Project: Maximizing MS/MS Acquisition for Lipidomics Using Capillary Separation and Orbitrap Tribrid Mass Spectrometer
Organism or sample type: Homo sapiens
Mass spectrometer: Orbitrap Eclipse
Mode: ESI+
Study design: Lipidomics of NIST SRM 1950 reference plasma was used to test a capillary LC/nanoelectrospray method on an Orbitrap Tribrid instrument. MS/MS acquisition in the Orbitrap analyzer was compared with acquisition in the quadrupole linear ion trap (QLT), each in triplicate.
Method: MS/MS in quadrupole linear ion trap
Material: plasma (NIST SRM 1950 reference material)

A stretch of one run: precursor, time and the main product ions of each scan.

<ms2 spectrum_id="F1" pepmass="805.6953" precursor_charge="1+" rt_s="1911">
<x>746.592 664.368 623.012 622.503 621.497 608.451 600.567 552.326 496.283 187.083 186.059 185.062 184.040 146.960 86.083</x>
<height>49.0 5.0 6.1 100.0 11.2 8.6 7.5 7.4 4.0 5.0 25.3 33.8 83.9 20.4 14.3</height>
</ms2>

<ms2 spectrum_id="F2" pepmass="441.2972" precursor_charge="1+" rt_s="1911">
<x>385.442 384.991 381.211 352.181 328.986 265.249 217.088 203.136 198.985 181.020 159.009 153.010 134.984 121.089 111.039 109.013 99.114 56.965</x>
<height>8.7 13.3 18.5 34.1 11.5 8.5 8.7 8.6 12.5 25.0 22.5 15.9 10.2 8.7 8.5 10.3 100.0 14.4</height>
</ms2>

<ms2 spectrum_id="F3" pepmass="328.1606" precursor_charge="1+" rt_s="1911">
<x>310.213 239.016 238.247 233.925 230.136 227.076 225.039 221.082 202.013 99.008 95.012 90.925 73.015 57.014</x>
<height>5.1 100.0 7.9 8.7 3.1 3.9 37.6 79.5 3.0 17.8 6.4 4.8 10.8 12.9</height>
</ms2>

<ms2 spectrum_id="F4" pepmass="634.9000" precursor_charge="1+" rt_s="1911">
<x>616.732 553.039 525.937 510.862 468.927 441.734 440.782 426.734 399.799 384.797 356.750 282.274 268.288 264.256 252.218 250.208 238.275 236.270</x>
<height>19.7 15.0 8.5 19.6 18.7 9.7 5.7 21.4 6.0 23.1 10.1 7.9 13.5 50.5 12.4 100.0 10.2 5.0</height>
</ms2>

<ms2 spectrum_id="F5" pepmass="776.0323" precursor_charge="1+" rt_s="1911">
<x>718.086 608.162 580.996 554.952 512.971 470.977 428.879 185.028 184.068 86.008</x>
<height>6.1 3.9 3.2 3.6 10.1 3.8 3.8 15.3 100.0 4.7</height>
</ms2>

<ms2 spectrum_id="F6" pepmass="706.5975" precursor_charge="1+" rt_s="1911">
<x>601.618 409.475 407.252 186.140 185.109 184.089</x>
<height>9.9 4.2 9.4 5.8 10.0 100.0</height>
</ms2>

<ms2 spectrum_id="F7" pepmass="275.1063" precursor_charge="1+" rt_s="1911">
<x>257.188 201.157 197.064 175.090 173.075 165.002 148.914 145.032 135.030 133.137 123.124 121.127 110.998 107.059 105.057 81.020 71.026 56.975</x>
<height>47.4 19.0 41.9 13.8 18.2 14.0 16.8 11.4 14.2 12.0 42.1 21.3 12.5 18.5 100.0 11.0 13.1 15.2</height>
</ms2>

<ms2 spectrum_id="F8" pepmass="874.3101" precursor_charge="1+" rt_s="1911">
<x>815.652 691.682 669.678 314.274 184.034 147.007 86.085 85.067</x>
<height>100.0 44.0 12.8 34.2 7.7 13.1 12.5 4.4</height>
</ms2>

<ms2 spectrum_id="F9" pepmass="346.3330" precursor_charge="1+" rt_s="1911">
<x>329.111 317.953 149.017 135.108 128.933 109.043 99.124 97.108 95.006 87.001 82.978 81.004 73.061 71.896 69.009 67.056 56.930 54.991</x>
<height>40.5 46.7 43.9 62.3 38.6 39.2 77.0 59.0 49.4 44.6 100.0 93.0 36.3 34.3 61.5 56.7 82.7 53.9</height>
</ms2>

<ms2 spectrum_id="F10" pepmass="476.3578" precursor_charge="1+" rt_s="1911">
<x>381.309 369.086 355.013 313.079 299.112 295.110 281.043 239.070 227.046 225.069 222.933 221.059 167.060 149.014 91.054 73.000</x>
<height>21.4 69.3 8.9 14.9 78.4 76.7 13.7 100.0 16.1 82.2 3.1 70.2 48.3 52.2 12.2 12.9</height>
</ms2>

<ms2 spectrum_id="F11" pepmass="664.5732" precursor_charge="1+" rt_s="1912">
<x>647.562 608.479 608.077 607.403 552.433 551.355 540.913 513.871 498.849 496.280 495.328 440.128 439.203 395.323</x>
<height>18.9 46.6 3.7 5.1 80.0 19.8 4.2 6.8 3.8 100.0 37.2 12.2 6.6 6.4</height>
</ms2>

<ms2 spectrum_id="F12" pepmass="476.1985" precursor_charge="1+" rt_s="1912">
<x>372.084 301.742 301.118 299.826 299.139 296.112 242.078 241.071 239.988 227.052 225.146 223.018 222.057 221.080 167.077 150.017 148.995 141.985</x>
<height>100.0 46.9 60.0 50.4 40.2 41.7 56.3 76.5 72.8 90.1 38.0 55.2 85.0 53.4 37.1 35.9 61.3 80.0</height>
</ms2>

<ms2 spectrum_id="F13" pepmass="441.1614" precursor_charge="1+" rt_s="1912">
<x>423.438 399.054 385.113 381.279 370.845 352.106 315.041 265.189 203.103 181.091 159.021 121.032 111.107 99.009 95.081 81.063 71.011 68.942</x>
<height>7.6 5.5 13.4 15.6 5.0 37.0 6.5 8.7 6.2 4.6 19.6 4.8 4.8 100.0 6.0 5.9 5.4 4.9</height>
</ms2>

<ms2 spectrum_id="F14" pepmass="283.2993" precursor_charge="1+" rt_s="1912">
<x>142.044 88.018 54.921</x>
<height>100.0 39.7 11.3</height>
</ms2>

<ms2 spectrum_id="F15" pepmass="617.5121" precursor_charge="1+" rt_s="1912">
<x>599.871 599.503 511.828 469.894 385.827 282.291 269.327 268.259 265.296 264.311 252.072 251.276 249.896 239.225 238.218 236.189 121.136 83.064</x>
<height>6.2 9.4 5.4 6.4 8.2 4.3 15.7 21.2 35.7 35.3 4.5 100.0 3.8 6.8 11.6 4.1 3.4 4.2</height>
</ms2>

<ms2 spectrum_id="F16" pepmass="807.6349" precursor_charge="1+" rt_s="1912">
<x>807.632 748.617 624.591 185.054 184.070 146.970 86.074</x>
<height>13.9 10.2 19.4 14.3 100.0 3.5 5.8</height>
</ms2>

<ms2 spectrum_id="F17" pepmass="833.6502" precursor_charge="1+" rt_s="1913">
<x>774.615 650.652 649.683 628.690 185.082 184.066 146.975 86.046</x>
<height>40.7 100.0 5.2 5.1 5.3 57.6 11.4 11.2</height>
</ms2>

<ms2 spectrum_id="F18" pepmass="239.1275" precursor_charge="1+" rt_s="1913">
<x>221.003 197.203 165.114 161.108 137.072 133.062 123.101 105.024 97.125 95.081 91.048 89.043 83.016 81.030 73.077 68.955 56.954 54.944</x>
<height>100.0 17.2 18.3 21.6 25.9 19.5 33.4 50.7 30.5 31.4 85.0 34.3 20.6 21.3 88.1 27.0 56.5 28.0</height>
</ms2>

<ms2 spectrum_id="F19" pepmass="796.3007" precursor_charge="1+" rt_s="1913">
<x>737.548 264.299 184.982 184.101 86.104</x>
<height>3.3 10.8 4.1 100.0 3.5</height>
</ms2>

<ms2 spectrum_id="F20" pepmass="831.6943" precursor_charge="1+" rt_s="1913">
<x>772.542 648.557 186.086 185.017 184.062 147.024 86.031</x>
<height>12.8 22.5 7.4 18.2 100.0 4.9 7.6</height>
</ms2>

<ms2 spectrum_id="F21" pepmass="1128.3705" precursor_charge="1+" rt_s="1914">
<x>840.719 460.801 429.029 415.088 374.914 371.013 359.337 358.923 355.035 299.213 298.878 284.830 282.066 224.948 223.044 221.100 184.131 149.021</x>
<height>9.1 18.8 11.5 9.9 10.5 12.7 18.9 45.3 100.0 51.0 24.0 29.5 10.3 22.3 23.5 26.0 18.9 20.8</height>
</ms2>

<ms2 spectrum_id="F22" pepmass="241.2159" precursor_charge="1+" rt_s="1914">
<x>223.021 185.096 156.954 149.017 121.054 117.105 111.131 109.038 107.109 105.028 97.105 94.979 93.032 85.081 81.024 71.026 56.915 54.962</x>
<height>100.0 66.7 36.8 21.7 21.8 23.0 41.5 39.5 31.2 28.3 47.3 21.4 27.3 29.5 30.1 39.9 98.5 34.8</height>
</ms2>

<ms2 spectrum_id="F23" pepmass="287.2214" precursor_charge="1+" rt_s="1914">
<x>287.222 269.164 213.083 163.025 161.924 160.947 147.121 124.909 123.055 121.141 119.028 111.101 109.070 99.001 84.897 68.975 56.978 54.950</x>
<height>100.0 43.3 15.6 20.4 12.8 15.7 12.9 15.8 13.6 12.5 13.7 51.3 15.3 84.4 12.9 39.7 25.5 17.9</height>
</ms2>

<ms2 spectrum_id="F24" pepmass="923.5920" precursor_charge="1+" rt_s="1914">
<x>838.656 746.619 638.631 601.489 597.771 354.974 305.970 290.003 285.153 206.125 187.011 184.132 146.843 86.060</x>
<height>5.3 7.9 7.4 3.9 3.1 3.5 100.0 3.5 3.2 6.3 3.4 9.4 5.6 4.5</height>
</ms2>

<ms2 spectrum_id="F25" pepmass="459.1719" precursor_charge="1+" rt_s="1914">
<x>383.382 300.147 298.952 296.172 295.060 240.081 239.103 226.947 226.094 225.056 221.951 221.195 167.981 167.024 159.080 150.045 149.016 73.058</x>
<height>100.0 56.7 46.7 24.5 20.6 71.7 66.3 22.0 65.2 82.5 23.4 54.6 25.7 39.7 85.0 32.4 68.8 20.7</height>
</ms2>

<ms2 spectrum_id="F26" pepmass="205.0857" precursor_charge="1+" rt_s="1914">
<x>191.104 187.913 177.828 164.065 160.997 160.016 150.015 149.055 136.102 134.925 132.887 131.979 128.934 105.034 86.999 71.902 59.040 54.944</x>
<height>32.9 22.7 41.4 36.9 28.1 28.4 100.0 71.9 25.0 26.7 27.3 37.6 24.7 20.5 32.8 20.8 20.5 34.0</height>
</ms2>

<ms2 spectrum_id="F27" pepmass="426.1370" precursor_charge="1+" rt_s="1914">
<x>409.235 384.386 383.798 372.341 370.112 355.955 355.044 348.971 326.252 270.915 230.878 229.000 184.179 100.926 84.967 83.093 81.011 56.979</x>
<height>8.4 8.7 35.2 13.8 11.6 100.0 8.9 19.5 16.1 74.7 10.0 94.0 11.3 19.2 9.4 8.5 13.1 9.4</height>
</ms2>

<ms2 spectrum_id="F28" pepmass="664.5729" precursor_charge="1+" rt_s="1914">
<x>648.601 630.501 609.434 608.254 553.443 552.308 541.829 499.774 497.320 496.935 496.285 495.275 441.266 440.688 440.219 396.348 395.157 174.983</x>
<height>39.8 4.9 52.1 5.8 100.0 46.1 6.0 7.2 86.8 5.9 68.3 11.1 8.3 4.8 10.9 6.0 6.6 6.4</height>
</ms2>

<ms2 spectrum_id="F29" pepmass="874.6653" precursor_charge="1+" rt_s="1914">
<x>815.622 691.688 669.674 184.055 146.931</x>
<height>100.0 52.4 12.8 7.0 15.0</height>
</ms2>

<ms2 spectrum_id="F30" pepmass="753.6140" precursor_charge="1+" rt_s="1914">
<x>570.524 186.066 185.070 184.077 86.123</x>
<height>5.5 12.2 28.8 100.0 3.7</height>
</ms2>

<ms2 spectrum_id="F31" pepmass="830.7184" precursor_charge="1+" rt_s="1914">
<x>771.536 647.468 186.057 184.954 184.045 146.873 86.082</x>
<height>6.7 20.2 5.6 16.8 100.0 3.6 7.1</height>
</ms2>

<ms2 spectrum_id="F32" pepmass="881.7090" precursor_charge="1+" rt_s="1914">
<x>305.887 186.055 184.993 184.040 125.096 86.091</x>
<height>5.5 15.9 30.3 100.0 4.6 6.2</height>
</ms2>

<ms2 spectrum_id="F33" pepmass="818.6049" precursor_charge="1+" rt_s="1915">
<x>759.592 635.612 613.556 186.115 185.049 184.023 146.997 86.097</x>
<height>22.8 14.7 4.0 5.1 7.3 100.0 6.1 10.6</height>
</ms2>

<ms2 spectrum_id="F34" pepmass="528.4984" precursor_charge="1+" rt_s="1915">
<x>510.412 184.066 102.062 85.029</x>
<height>4.8 19.5 100.0 6.9</height>
</ms2>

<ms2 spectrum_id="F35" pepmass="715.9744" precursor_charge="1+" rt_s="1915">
<x>605.971 591.967 578.903 564.874 563.874 542.928 515.854 514.771 510.926 483.879 472.848 468.866 441.737 426.883 400.730 399.853 384.697 356.753</x>
<height>58.4 27.2 62.1 18.2 15.4 28.2 11.2 48.7 100.0 34.4 10.5 78.1 27.1 88.6 15.6 40.4 91.0 43.9</height>
</ms2>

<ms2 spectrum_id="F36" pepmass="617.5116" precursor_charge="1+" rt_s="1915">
<x>600.667 536.940 485.714 470.820 452.836 358.750 296.164 283.268 282.137 278.277 269.141 268.232 266.123 265.217 252.296 251.199 239.225 83.009</x>
<height>79.0 13.3 11.5 14.2 9.5 15.3 12.9 8.7 8.8 100.0 18.7 14.7 40.1 55.7 52.6 100.0 8.7 9.4</height>
</ms2>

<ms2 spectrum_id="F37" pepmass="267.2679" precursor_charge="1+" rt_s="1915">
<x>249.167 225.073 207.214 193.081 165.137 151.056 149.134 147.156 137.018 123.058 109.078 98.937 97.044 83.059 81.040 71.048 69.003 56.988</x>
<height>12.1 11.6 12.1 16.2 18.2 17.7 25.0 23.0 17.0 16.2 28.4 19.3 14.8 15.9 12.3 14.8 15.5 100.0</height>
</ms2>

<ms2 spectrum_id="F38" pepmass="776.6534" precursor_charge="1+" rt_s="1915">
<x>776.660 717.560 716.866 652.689 607.027 593.546 592.521 579.962 571.603 544.108 511.843 484.860 469.743 316.324 315.369 184.034 146.866 86.074</x>
<height>39.2 25.5 4.0 32.2 5.6 33.2 7.2 7.1 12.0 3.8 10.1 3.7 4.7 3.6 4.3 100.0 20.1 11.6</height>
</ms2>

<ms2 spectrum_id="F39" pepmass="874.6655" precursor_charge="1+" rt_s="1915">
<x>817.695 693.675 692.709 671.658 184.081 146.936 85.991</x>
<height>51.5 22.8 4.5 11.4 100.0 13.0 10.5</height>
</ms2>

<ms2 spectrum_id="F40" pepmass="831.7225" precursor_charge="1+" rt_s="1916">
<x>772.539 648.565 186.076 185.032 184.082 86.081</x>
<height>7.2 15.2 4.2 10.5 100.0 6.4</height>
</ms2>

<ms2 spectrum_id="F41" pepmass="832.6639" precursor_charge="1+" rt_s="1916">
<x>773.554 649.581 627.524 185.040 184.037 146.977 86.050</x>
<height>33.8 91.1 7.5 9.3 100.0 13.9 15.0</height>
</ms2>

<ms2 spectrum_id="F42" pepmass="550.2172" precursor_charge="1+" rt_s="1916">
<x>510.962 497.280 468.849 441.231 426.822 384.794 372.151 356.787 356.186 297.104 242.079 241.085 240.091 239.142 224.179 223.068 222.118 221.076</x>
<height>13.9 20.5 32.6 6.9 56.9 100.0 5.6 33.8 6.0 7.9 5.9 10.3 10.5 13.6 5.9 9.6 8.9 6.5</height>
</ms2>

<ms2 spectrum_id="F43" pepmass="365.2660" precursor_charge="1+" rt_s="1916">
<x>347.191 305.177 181.020 175.193 163.042 151.050 149.060 123.020 111.099 109.042 105.012 101.112 99.007 95.107 83.068 81.082 69.037 56.924</x>
<height>59.7 87.3 39.2 48.6 44.6 80.2 58.1 71.6 82.8 54.0 38.8 42.3 69.7 98.7 49.3 53.1 100.0 80.9</height>
</ms2>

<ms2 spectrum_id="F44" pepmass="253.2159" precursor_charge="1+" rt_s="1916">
<x>229.076 197.207 192.914 179.181 151.091 141.028 137.157 123.042 121.027 107.007 99.028 97.074 95.014 83.112 81.075 70.987 68.984 57.014</x>
<height>25.1 100.0 12.7 16.5 14.1 65.6 14.1 28.0 13.9 13.9 66.0 23.6 41.3 16.6 35.2 18.6 21.7 65.9</height>
</ms2>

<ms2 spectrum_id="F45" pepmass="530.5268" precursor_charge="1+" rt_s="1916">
<x>512.433 453.246 409.346 392.246 369.189 347.229 285.212 185.107 183.988 123.039 109.121 105.074 104.120 102.087</x>
<height>33.4 4.8 3.0 3.3 20.7 4.7 3.5 24.7 100.0 3.5 4.5 21.6 73.0 10.1</height>
</ms2>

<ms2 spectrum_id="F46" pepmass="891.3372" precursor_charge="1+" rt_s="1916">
<x>874.535 832.684 831.796 806.789 806.485 747.557 640.527 631.664 623.458 430.106 356.105 355.162 314.225 299.011 226.211 223.109 184.016 86.054</x>
<height>11.2 12.5 11.2 14.6 24.0 16.8 13.3 14.8 32.7 15.0 22.6 20.1 100.0 11.2 12.9 24.3 17.2 10.8</height>
</ms2>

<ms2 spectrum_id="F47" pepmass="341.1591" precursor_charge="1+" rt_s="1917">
<x>325.001 323.183 299.194 285.257 123.080 109.093 99.096 97.015 95.093 91.020 81.007 74.976 72.976 71.040 69.014 57.029 54.895</x>
<height>37.1 4.2 4.9 5.0 8.0 5.2 71.2 3.4 5.3 97.5 9.2 3.1 100.0 12.6 5.4 18.8 13.3</height>
</ms2>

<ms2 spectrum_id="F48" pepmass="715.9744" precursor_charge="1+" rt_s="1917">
<x>606.984 593.049 579.887 565.874 564.972 544.022 514.762 511.875 510.946 484.959 473.788 469.914 468.846 442.823 427.663 385.660 384.779 357.770</x>
<height>47.0 21.5 56.7 24.5 25.5 29.6 22.3 100.0 23.5 36.2 25.5 83.7 26.1 35.8 37.6 69.5 32.5 25.3</height>
</ms2>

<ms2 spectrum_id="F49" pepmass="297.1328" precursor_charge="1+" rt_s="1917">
<x>283.140 281.089 229.195 226.919 225.892 224.999 121.048 97.093 95.087 91.085 83.052 81.025 75.013 72.974 71.041 69.019 56.983 54.975</x>
<height>16.7 11.2 10.0 100.0 7.7 27.8 7.5 12.0 8.0 29.9 8.5 18.6 8.0 22.7 7.5 13.1 19.9 22.7</height>
</ms2>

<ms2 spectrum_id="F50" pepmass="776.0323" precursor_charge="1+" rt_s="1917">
<x>718.958 666.706 608.907 581.974 545.898 529.896 517.632 516.629 514.121 513.745 512.839 486.888 471.994 441.658 429.840 428.777 386.298 184.068</x>
<height>45.6 19.7 28.4 32.2 51.0 44.0 27.6 20.0 62.5 90.2 35.9 23.6 31.1 20.6 43.9 23.2 19.7 100.0</height>
</ms2>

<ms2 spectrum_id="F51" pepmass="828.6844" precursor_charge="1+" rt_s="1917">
<x>771.573 647.606 186.025 184.997 184.102 146.977 86.058</x>
<height>6.8 19.4 3.2 12.9 100.0 3.3 7.0</height>
</ms2>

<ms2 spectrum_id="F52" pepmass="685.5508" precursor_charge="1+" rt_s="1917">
<x>668.203 667.729 649.605 631.624 571.408 570.570 430.248 429.850 429.384 360.082 359.002 300.351 283.255 282.244 264.281 225.095 184.111 72.878</x>
<height>5.5 52.8 20.2 8.8 6.6 100.0 5.0 7.5 6.5 12.1 8.6 8.9 19.2 35.7 11.4 7.9 7.0 6.1</height>
</ms2>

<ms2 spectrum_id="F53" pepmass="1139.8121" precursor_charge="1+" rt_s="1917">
<x>950.125 831.570 635.470 634.912 634.586 634.218 633.730 632.734 505.598 472.770 380.906 266.296 265.062 264.240 254.215 253.296 252.067 152.145</x>
<height>15.6 12.5 20.0 10.4 23.1 7.8 10.5 12.7 15.4 8.2 9.3 25.2 38.0 100.0 8.5 7.9 14.3 9.1</height>
</ms2>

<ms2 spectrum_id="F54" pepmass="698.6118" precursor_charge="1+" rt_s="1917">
<x>394.429 369.257 368.944 348.151 299.286 298.953 295.043 239.038 224.946 221.108 166.899 148.999 94.117</x>
<height>100.0 6.1 4.7 3.5 4.2 11.0 10.5 14.8 14.8 15.3 5.3 5.9 3.1</height>
</ms2>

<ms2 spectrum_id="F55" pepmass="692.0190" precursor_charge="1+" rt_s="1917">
<x>632.051 581.907 567.778 550.021 522.785 522.025 508.824 481.357 466.827 465.875 425.146 424.695 423.783 397.706 397.038 395.867 353.804 123.138</x>
<height>63.3 18.4 18.3 100.0 31.7 34.3 37.2 27.4 27.2 22.4 21.9 28.2 47.5 26.2 19.2 27.7 40.9 21.1</height>
</ms2>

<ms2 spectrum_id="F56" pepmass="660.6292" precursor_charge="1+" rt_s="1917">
<x>642.575 619.293 618.828 536.908 524.004 510.238 509.752 494.876 482.878 481.882 468.027 452.779 425.984 410.806 382.907 296.144 278.235 262.276</x>
<height>25.8 10.9 74.8 93.7 21.9 19.8 100.0 93.0 11.2 20.5 13.5 49.0 19.4 76.4 11.8 13.8 80.0 77.7</height>
</ms2>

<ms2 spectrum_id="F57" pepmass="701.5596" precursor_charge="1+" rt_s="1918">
<x>618.987 313.224 241.228 184.997 184.060</x>
<height>3.1 3.1 3.2 10.3 100.0</height>
</ms2>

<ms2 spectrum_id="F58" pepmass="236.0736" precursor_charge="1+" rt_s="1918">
<x>219.093 208.117 180.170 179.134 171.108 159.016 141.013 133.082 123.134 104.993 103.958 102.084 94.994 77.019 58.924 58.015 56.968 55.993</x>
<height>100.0 3.5 32.6 8.2 3.8 5.8 54.9 7.5 3.6 11.1 12.6 6.6 47.0 7.9 4.7 15.3 38.9 13.0</height>
</ms2>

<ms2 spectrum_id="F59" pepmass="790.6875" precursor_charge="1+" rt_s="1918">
<x>790.684 731.546 186.104 185.064 184.027 86.057</x>
<height>10.8 4.0 13.1 20.3 100.0 4.9</height>
</ms2>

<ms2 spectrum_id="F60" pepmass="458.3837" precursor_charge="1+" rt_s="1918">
<x>440.366 414.131 315.023 308.311 291.202 203.068 199.176 191.108 185.163 181.067 152.918 142.949 133.035 127.118 109.059 102.140 89.119 71.044</x>
<height>11.9 7.5 17.0 100.0 10.4 35.7 29.7 7.2 9.9 15.1 19.6 10.7 9.4 79.8 19.9 10.0 14.3 7.2</height>
</ms2>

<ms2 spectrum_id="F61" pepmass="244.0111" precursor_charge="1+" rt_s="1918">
<x>216.821 198.885 189.199 162.957 161.044 149.069 145.030 135.174 133.105 123.057 119.012 99.051 95.034 93.035 84.118 83.025 81.074 54.998</x>
<height>41.5 37.9 46.3 81.1 61.3 32.6 68.4 35.8 43.4 39.5 49.0 100.0 64.1 36.6 64.8 69.1 40.6 44.8</height>
</ms2>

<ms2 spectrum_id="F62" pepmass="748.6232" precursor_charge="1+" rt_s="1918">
<x>748.634 624.873 624.548 385.251 184.952 184.008</x>
<height>19.2 3.5 8.4 7.8 10.5 100.0</height>
</ms2>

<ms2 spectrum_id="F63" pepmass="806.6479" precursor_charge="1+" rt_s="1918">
<x>747.524 623.586 601.583 184.128 146.989</x>
<height>6.9 13.5 4.0 100.0 4.5</height>
</ms2>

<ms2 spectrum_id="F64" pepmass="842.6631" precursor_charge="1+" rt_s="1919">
<x>783.678 718.716 659.634 184.974 184.058 147.006</x>
<height>6.3 12.2 3.2 8.5 100.0 4.0</height>
</ms2>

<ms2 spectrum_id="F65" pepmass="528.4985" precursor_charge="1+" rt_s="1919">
<x>511.355 184.088 104.128 102.072 86.099 59.977</x>
<height>17.2 100.0 73.3 14.8 6.7 3.4</height>
</ms2>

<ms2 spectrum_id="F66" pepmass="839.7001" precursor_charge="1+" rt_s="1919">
<x>717.657 695.565 658.562 186.024 185.062 184.001 146.953 86.037</x>
<height>15.4 3.1 7.1 5.6 8.8 100.0 10.5 6.0</height>
</ms2>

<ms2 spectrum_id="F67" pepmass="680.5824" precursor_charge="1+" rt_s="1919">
<x>663.526 662.596 607.967 607.404 575.562 557.041 551.932 551.315 512.047 495.253 439.229 407.333 383.287 381.430</x>
<height>45.6 12.4 3.3 100.0 9.8 3.3 7.1 80.3 4.7 63.0 7.7 16.6 11.4 10.0</height>
</ms2>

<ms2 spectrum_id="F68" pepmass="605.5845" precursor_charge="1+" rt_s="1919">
<x>587.634 570.638 346.948 346.317 300.250 299.672 299.231 272.127 264.164 254.240 225.181 135.144 97.013 85.001 81.063 71.069 68.991 66.969</x>
<height>3.4 81.7 3.9 100.0 3.0 5.0 72.8 3.2 3.6 3.5 4.9 4.1 4.9 4.4 6.0 4.5 3.2 3.3</height>
</ms2>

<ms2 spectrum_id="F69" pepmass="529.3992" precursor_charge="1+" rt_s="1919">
<x>511.457 346.293 184.061 104.106 102.099 86.094</x>
<height>16.5 3.1 100.0 64.8 7.6 5.0</height>
</ms2>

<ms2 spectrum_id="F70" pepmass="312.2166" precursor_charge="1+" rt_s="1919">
<x>277.094 267.153 249.138 239.987 239.055 226.077 224.949 222.089 221.097 193.045 165.114 161.108 148.980 133.149 97.118 91.050 73.058 56.950</x>
<height>17.9 33.3 61.2 100.0 42.9 40.7 28.3 57.9 46.0 17.0 17.4 13.6 18.8 14.9 15.0 15.3 28.6 73.6</height>
</ms2>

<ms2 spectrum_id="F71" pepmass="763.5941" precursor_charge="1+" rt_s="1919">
<x>286.277 187.021 186.069 185.111 184.011 86.080</x>
<height>8.3 3.1 21.0 26.9 100.0 4.1</height>
</ms2>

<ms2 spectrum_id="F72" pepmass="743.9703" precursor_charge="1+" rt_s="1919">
<x>620.840 578.797 538.904 525.829 511.794 497.222 496.826 496.421 469.795 454.684 441.754 427.963 412.977 412.657 384.827 356.657 185.163 184.007</x>
<height>63.6 21.2 100.0 17.4 65.2 8.7 15.6 11.6 38.3 38.0 11.2 8.3 13.1 19.0 8.5 8.4 9.9 64.9</height>
</ms2>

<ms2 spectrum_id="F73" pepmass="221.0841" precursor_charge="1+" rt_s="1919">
<x>209.138 208.798 205.178 176.949 167.046 163.044 148.975 139.030 135.087 121.138 109.081 94.953 93.095 91.053 75.100 73.951 73.005 57.000</x>
<height>5.3 4.9 4.8 10.5 3.6 3.7 100.0 6.8 3.4 6.5 3.6 6.2 15.4 24.9 11.7 3.5 23.8 6.2</height>
</ms2>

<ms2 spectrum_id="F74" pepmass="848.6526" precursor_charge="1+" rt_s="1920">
<x>789.972 789.633 780.688 721.485 665.581 363.315 185.070 184.095 146.946</x>
<height>5.9 10.1 3.6 3.3 5.4 3.1 4.5 100.0 8.4</height>
</ms2>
